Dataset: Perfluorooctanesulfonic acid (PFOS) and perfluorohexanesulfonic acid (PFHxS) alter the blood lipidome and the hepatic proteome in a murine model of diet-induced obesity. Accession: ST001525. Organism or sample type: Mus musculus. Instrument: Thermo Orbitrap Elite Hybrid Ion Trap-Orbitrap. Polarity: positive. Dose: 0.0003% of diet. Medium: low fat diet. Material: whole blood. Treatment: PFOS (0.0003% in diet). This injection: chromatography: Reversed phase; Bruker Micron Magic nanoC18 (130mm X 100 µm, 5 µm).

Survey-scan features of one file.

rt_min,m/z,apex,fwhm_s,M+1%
9.54,1240.746,9.7e2,93,-
9.54,575.847,8.1e2,35,-
9.58,981.774,1.5e3,71,-
9.58,1066.752,8.8e2,86,-
9.58,903.758,7.9e2,123,-
9.58,742.800,7.8e2,68,-
9.62,703.807,1.6e3,82,-
9.62,453.880,1.1e3,60,-
9.62,657.822,1.0e3,126,-
9.62,767.783,8.9e2,94,-
9.62,762.819,8.0e2,116,-
9.62,838.778,7.7e2,96,-
9.62,851.756,7.6e2,48,-
9.69,450.873,1.7e3,11,-
9.69,682.805,1.1e3,25,-
9.69,708.819,1.0e3,130,-
9.71,452.871,2.7e3,12,-
9.71,924.760,9.3e2,61,-
9.78,624.847,1.5e3,109,-
9.78,794.802,1.3e3,114,-
9.78,793.797,8.3e2,184,-
9.80,839.782,1.5e3,96,-
9.80,521.848,9.2e2,120,-
9.80,1280.743,8.4e2,17,-
9.80,743.804,7.8e2,87,-
9.82,923.815,2.3e3,174,27
9.82,760.822,2.3e3,114,-
9.82,464.894,1.2e3,54,-
9.85,787.840,3.9e3,174,-
9.85,754.805,1.7e3,100,-
9.85,376.899,1.1e3,131,-
9.85,1189.749,1.1e3,141,-
9.85,702.787,9.5e2,82,-
9.87,736.843,2.3e3,157,-
9.87,872.818,1.7e3,164,-
9.87,658.827,1.3e3,122,-
9.87,702.803,9.9e2,67,-
9.87,711.822,9.3e2,114,-
9.90,968.795,2.1e3,154,-
9.90,537.858,1.4e3,63,-
9.90,1104.770,1.3e3,123,-
9.92,685.845,1.0e3,70,-
9.92,438.842,1.0e3,112,-
9.92,1002.776,9.6e2,103,-
9.92,957.795,8.6e2,60,-
9.92,566.828,8.5e2,16,-
9.92,838.760,8.4e2,23,-
9.92,648.849,8.3e2,73,-
9.94,845.799,1.9e3,108,-
9.94,566.812,1.1e3,66,-
9.94,1246.763,8.5e2,87,-
9.97,838.838,3.8e3,180,-
9.97,781.824,2.7e3,98,-
9.97,890.779,1.3e3,92,-
9.97,488.872,1.1e3,69,-
9.97,464.150,8.1e2,33,-
9.99,452.881,4.3e3,206,-
9.99,832.821,3.0e3,82,18
9.99,618.830,1.8e3,109,-
9.99,866.801,1.2e3,82,-
9.99,651.806,1.1e3,12,-
9.99,437.875,9.0e2,114,-
9.99,788.785,8.1e2,86,-
9.99,482.855,8.0e2,46,-
10.02,917.798,2.1e3,156,-
10.02,730.826,1.7e3,108,-
10.02,600.869,1.5e3,87,-
10.02,509.874,1.3e3,107,-
10.04,821.820,1.0e3,17,-
10.09,974.735,8.3e2,59,-
10.12,1053.773,1.5e3,143,-
10.14,724.830,1.1e3,92,-
10.14,753.784,1.0e3,54,-
10.14,652.810,8.1e2,97,-
10.21,492.052,1.0e3,151,-
10.21,617.809,9.5e2,63,-
10.24,1008.793,1.3e3,115,-
10.26,481.834,1.2e3,72,-
10.41,450.873,2.4e3,25,-
10.41,436.879,1.5e3,24,-
10.41,433.889,9.2e2,28,-
10.46,430.888,1.4e4,30,9
10.46,428.891,5.9e3,32,-
10.46,452.870,3.9e3,27,-
10.46,454.867,3.3e3,24,-
10.46,456.864,1.6e3,19,-
10.46,447.346,1.1e3,36,-
10.49,374.102,1.5e3,245,38
10.55,609.207,8.0e2,35,-
10.57,1038.270,2.5e3,4,69
10.57,1037.270,2.3e3,10,-
10.57,1073.307,1.8e3,10,64
10.57,1072.307,1.5e3,12,-
10.57,850.251,8.4e2,20,-
10.57,963.252,8.2e2,10,-
10.57,1113.288,7.7e2,10,-
10.91,464.150,8.3e2,9,-
10.91,673.833,7.6e2,71,-
11.18,433.089,8.5e2,16,-
11.23,452.870,3.6e3,11,-
11.23,454.867,2.8e3,11,-
11.27,371.315,4.1e3,20,23
11.27,394.301,2.5e3,9,-
11.27,363.022,9.9e2,13,-
11.30,415.273,7.8e2,24,-
11.50,430.888,2.1e4,6,7
11.50,428.891,1.0e4,6,-
11.50,452.870,7.3e3,6,-
11.50,434.882,7.1e3,7,-
11.50,454.867,6.1e3,6,-
11.50,450.873,3.1e3,6,-
11.50,456.865,2.3e3,6,-
11.50,436.879,1.7e3,7,-
11.52,358.049,8.6e2,61,-
11.54,358.071,1.1e3,125,-
11.54,655.122,8.2e2,23,-
11.64,1002.776,8.2e2,114,-
11.69,464.150,7.8e2,19,-
11.74,743.193,1.6e3,27,56
11.74,670.174,1.6e3,128,-
11.87,431.891,1.0e3,9,-
12.23,452.870,3.9e3,10,-
12.23,454.867,3.1e3,10,-
12.23,450.873,2.2e3,9,-
12.23,433.888,1.2e3,15,-
12.44,528.068,8.4e2,19,-
12.49,401.984,9.7e2,25,-
12.51,450.114,8.1e2,45,-
12.51,363.070,7.6e2,20,-
12.54,442.301,1.0e3,65,-
12.62,430.888,1.6e4,10,8
12.62,428.891,7.8e3,10,-
12.62,434.882,5.7e3,10,-
12.62,452.870,5.4e3,10,-
12.62,454.867,4.0e3,10,-
12.62,450.873,2.7e3,10,-
12.62,456.864,1.7e3,15,-
12.62,436.879,1.4e3,15,-
12.62,409.114,8.4e2,70,-
12.62,598.130,8.2e2,25,-
12.67,529.073,1.0e3,37,-
12.67,544.118,9.2e2,80,-
12.67,372.319,8.0e2,15,-
12.77,597.132,1.0e3,30,-
12.79,555.173,9.5e2,151,-
13.13,432.068,8.6e2,23,-
13.25,600.868,1.1e3,146,-
13.25,523.114,8.1e2,81,-
13.30,544.118,1.2e3,62,-
13.34,395.062,1.2e3,143,-
13.34,433.089,8.1e2,57,-
13.43,637.093,7.7e2,190,-
13.48,361.147,8.6e2,22,-
13.56,430.888,1.6e4,14,-
13.56,432.885,1.3e4,14,10
13.56,428.891,7.7e3,14,-
13.56,452.870,4.4e3,13,-
13.56,454.867,3.9e3,11,-
13.56,450.873,2.3e3,13,-
13.56,456.864,1.2e3,19,-
13.56,361.032,8.7e2,121,-
13.56,397.123,8.3e2,18,-
13.58,670.151,7.6e2,153,-
13.69,436.880,1.3e3,11,-
13.72,431.891,1.5e3,40,-
13.75,456.864,1.4e3,24,-
13.75,602.088,7.6e2,15,-
13.77,394.301,3.1e3,35,-
13.77,523.140,8.8e2,18,-
13.80,372.319,1.2e3,16,-
13.80,415.273,8.7e2,20,-
13.80,698.255,7.8e2,96,-
13.92,522.113,1.5e3,237,-
13.92,429.894,9.1e2,10,-
14.07,464.150,1.1e3,16,-
14.09,369.129,1.3e3,14,-
14.12,653.142,1.2e3,17,37
14.34,413.057,9.5e2,28,-
14.34,471.096,9.2e2,118,-
14.46,598.130,7.9e2,90,-
14.49,449.121,1.5e3,141,-
14.51,464.150,9.3e2,9,-
14.53,442.301,1.1e3,138,-
14.53,364.212,8.7e2,23,-
14.58,523.140,8.3e2,58,-
14.61,597.133,1.1e3,36,-
14.61,690.159,7.9e2,36,-
14.68,481.154,1.2e3,43,-
14.68,407.096,9.1e2,32,-
14.75,417.040,7.9e2,18,-
14.78,469.329,1.7e3,36,-
14.78,681.228,8.9e2,106,-
14.80,452.870,4.4e3,27,-
14.80,441.298,3.6e3,359,-
14.80,450.873,2.4e3,27,-
14.80,456.864,1.4e3,27,-
14.80,447.346,1.2e3,52,-
14.80,429.895,8.0e2,29,-
14.84,385.153,9.3e2,110,-
14.86,466.140,9.8e2,42,-
14.96,648.849,7.9e2,12,-
15.09,464.150,1.0e3,36,-
15.24,832.241,8.4e2,20,-
15.40,393.297,1.1e4,95,-
15.40,450.873,1.5e3,11,-
15.40,456.864,9.0e2,13,-
15.44,392.288,2.2e3,206,-
15.44,358.049,8.4e2,20,-
15.50,582.102,1.2e3,37,-
15.59,409.115,7.8e2,49,-
15.61,413.155,1.2e3,16,-
15.64,432.885,8.1e3,10,-
15.64,450.873,1.4e3,10,-
15.64,374.102,1.2e3,110,-
15.64,391.173,9.4e2,18,-
15.64,608.210,8.9e2,62,-
15.64,363.022,8.2e2,126,-
15.66,372.319,1.2e3,70,-
15.74,655.122,9.2e2,138,-
15.81,433.089,8.5e2,18,-
15.86,371.315,4.1e3,27,-
15.86,475.003,1.2e3,192,-
15.86,436.879,1.0e3,17,-
15.88,414.270,5.5e3,203,-
15.88,452.870,2.9e3,12,-
15.88,454.867,2.6e3,17,-
15.88,450.873,1.3e3,14,-
15.92,760.220,1.1e3,61,-
15.92,433.889,9.0e2,43,-
15.92,387.199,8.8e2,56,-
15.99,557.095,8.7e2,43,-
16.09,1002.776,7.7e2,55,-
16.14,370.259,1.7e3,17,-
16.16,743.193,1.3e3,43,-
16.16,577.261,1.1e3,9,-
16.16,523.140,7.7e2,23,-
16.19,566.812,7.6e2,105,-
16.22,481.834,1.3e3,31,-
16.22,588.855,9.0e2,40,-
16.27,509.874,1.7e3,28,-
16.27,730.826,1.4e3,212,-
16.27,453.880,1.1e3,17,-
16.35,866.801,9.0e2,48,-
16.37,845.799,7.8e2,183,-
16.48,573.850,7.8e2,28,-
16.53,430.888,2.1e4,12,10
16.53,428.891,1.1e4,11,7
16.53,452.870,7.2e3,11,-
16.53,434.882,6.5e3,12,-
16.53,454.867,4.7e3,12,-
16.53,450.873,3.2e3,12,-
16.53,456.864,2.0e3,11,-
16.53,436.879,2.0e3,12,-
16.69,469.106,8.3e2,37,-
16.74,448.099,1.1e3,44,-
16.74,447.346,7.9e2,41,-
16.77,358.071,1.1e3,29,-
16.86,450.113,9.1e2,35,-
16.96,523.140,8.6e2,12,-
16.99,523.114,7.8e2,44,-
17.04,608.210,9.4e2,91,-
17.11,923.815,1.8e3,226,-
17.13,387.199,8.8e2,32,-
17.20,430.888,1.9e4,8,9
17.20,428.891,8.8e3,8,-
17.20,434.882,6.0e3,8,-
17.20,452.870,4.4e3,8,-
17.20,454.867,3.7e3,6,-
17.20,456.864,2.1e3,6,-
17.20,450.873,2.1e3,6,-
17.20,436.879,1.4e3,9,-
17.20,392.287,1.1e3,21,-
17.23,389.178,3.8e3,14,14
17.23,367.196,1.1e3,14,-
17.41,385.293,1.0e3,18,-
17.47,350.187,1.9e3,11,-
17.47,872.818,1.4e3,217,-
17.47,685.845,9.6e2,59,-
17.52,373.183,1.1e3,12,-
17.55,1110.788,1.0e3,77,-
17.59,430.888,9.2e3,13,10
17.59,434.882,3.7e3,7,-
17.59,436.880,8.9e2,12,-
17.59,433.888,8.3e2,9,-
17.64,917.798,1.6e3,201,-
17.64,624.847,8.0e2,47,-
17.67,600.869,1.4e3,165,-
17.67,1104.771,7.7e2,159,-
17.71,350.232,8.8e2,25,-
17.76,651.866,3.1e3,245,-
17.84,454.867,1.8e3,10,-
17.86,363.162,2.3e3,12,11
17.86,452.870,2.0e3,9,-
17.86,358.207,1.0e3,12,-
17.86,450.873,9.7e2,26,-
17.91,389.178,9.6e2,13,-
17.93,469.106,7.6e2,16,-
17.96,515.891,3.1e3,268,-
17.96,488.872,7.6e2,80,-
17.98,702.863,3.2e3,265,-
18.03,566.888,3.8e3,228,-
18.33,428.249,2.2e3,18,-
18.35,433.204,1.1e4,10,18
18.35,411.223,4.1e3,12,21
18.39,724.830,8.3e2,64,-
18.46,453.880,8.0e2,23,-
18.49,430.888,9.8e3,12,-
18.49,432.885,8.0e3,12,11
18.49,430.914,6.1e3,271,-
18.49,560.871,5.2e3,214,-
18.49,428.891,4.7e3,12,-
18.49,696.846,4.0e3,233,-
18.49,645.849,3.5e3,247,-
18.49,401.215,2.3e3,111,28
18.49,454.867,2.2e3,9,-
18.49,452.870,2.0e3,8,-
18.49,424.897,1.6e3,219,-
18.49,464.894,1.4e3,97,-
18.49,376.899,1.3e3,213,-
18.49,450.873,1.3e3,6,-
18.49,594.852,9.8e2,130,-
18.49,469.329,9.4e2,43,-
18.49,481.834,9.1e2,9,-
18.49,436.880,8.5e2,11,-
18.49,566.812,7.9e2,49,-
18.51,415.194,1.5e3,28,-
18.51,539.268,7.6e2,35,-
18.55,393.209,1.6e4,12,17
18.55,371.227,1.0e4,10,15
18.55,388.254,1.0e4,10,17
18.75,498.115,8.8e2,8,-
18.75,744.194,7.9e2,39,-
18.90,407.189,2.1e3,13,-
18.90,402.233,1.3e3,13,-
18.90,385.207,9.7e2,9,-
19.00,433.204,2.0e3,14,-
19.00,379.916,1.5e3,182,-
19.00,411.222,1.1e3,10,-
19.09,413.215,8.0e2,35,-
19.16,464.150,9.2e2,10,-
19.23,385.183,1.5e3,94,-
19.27,600.869,9.3e2,23,-
19.30,472.275,8.5e3,13,18
19.33,477.231,2.2e4,13,22
19.33,455.249,1.0e4,12,20
19.33,421.168,8.3e2,9,-
19.38,432.885,6.5e3,12,11
19.38,377.145,2.1e3,12,-
19.38,431.891,7.7e2,21,-
19.38,456.864,7.6e2,10,-
19.43,429.210,9.9e2,102,-
19.43,399.128,8.5e2,13,-
19.43,492.301,7.6e2,8,-
19.47,415.254,1.3e4,9,17
19.49,437.236,1.7e4,12,17
19.49,432.280,1.5e4,12,23
19.49,357.188,2.0e3,114,-
19.49,496.895,1.8e3,57,23
19.49,733.848,1.5e3,49,30
19.49,498.115,1.5e3,13,-
19.52,581.873,2.5e3,55,-
19.52,888.819,1.2e3,80,-
19.55,768.845,1.4e3,55,-
19.55,711.866,1.1e3,18,-
19.59,632.870,2.5e3,57,24
19.62,623.195,1.0e3,16,-
19.62,689.834,7.8e2,35,-
19.67,752.844,1.4e3,114,-
19.67,717.848,1.3e3,70,-
19.67,464.150,1.2e3,18,-
19.67,701.846,8.7e2,112,-
19.72,430.888,2.7e4,9,7
19.72,428.891,1.2e4,9,10
19.72,434.882,7.9e3,9,-
19.72,452.870,4.3e3,9,-
19.72,454.867,3.2e3,9,-
19.72,450.873,2.4e3,19,-
19.72,436.880,1.7e3,11,-
19.77,920.859,1.1e3,13,-
19.80,666.850,8.1e2,22,-
19.83,661.849,1.9e3,113,-
19.83,474.239,1.6e3,82,-
19.85,616.869,1.8e3,116,-
19.85,797.824,1.4e3,107,-
19.85,939.816,1.1e3,13,-
19.85,429.233,9.3e2,9,-
19.85,605.338,9.1e2,40,-
19.85,571.864,7.6e2,45,-
19.87,451.215,1.8e3,12,-
19.87,446.259,1.7e3,12,-
19.87,853.823,8.0e2,57,-
19.90,395.917,1.0e3,70,-
19.92,473.236,5.8e3,92,-
19.92,472.275,1.2e3,14,-
19.95,477.230,3.1e3,12,27
19.95,803.841,1.4e3,115,-
19.97,455.249,1.8e3,12,32
19.97,495.882,7.9e2,27,-
20.00,480.895,1.8e3,118,-
20.02,627.320,8.8e2,34,-
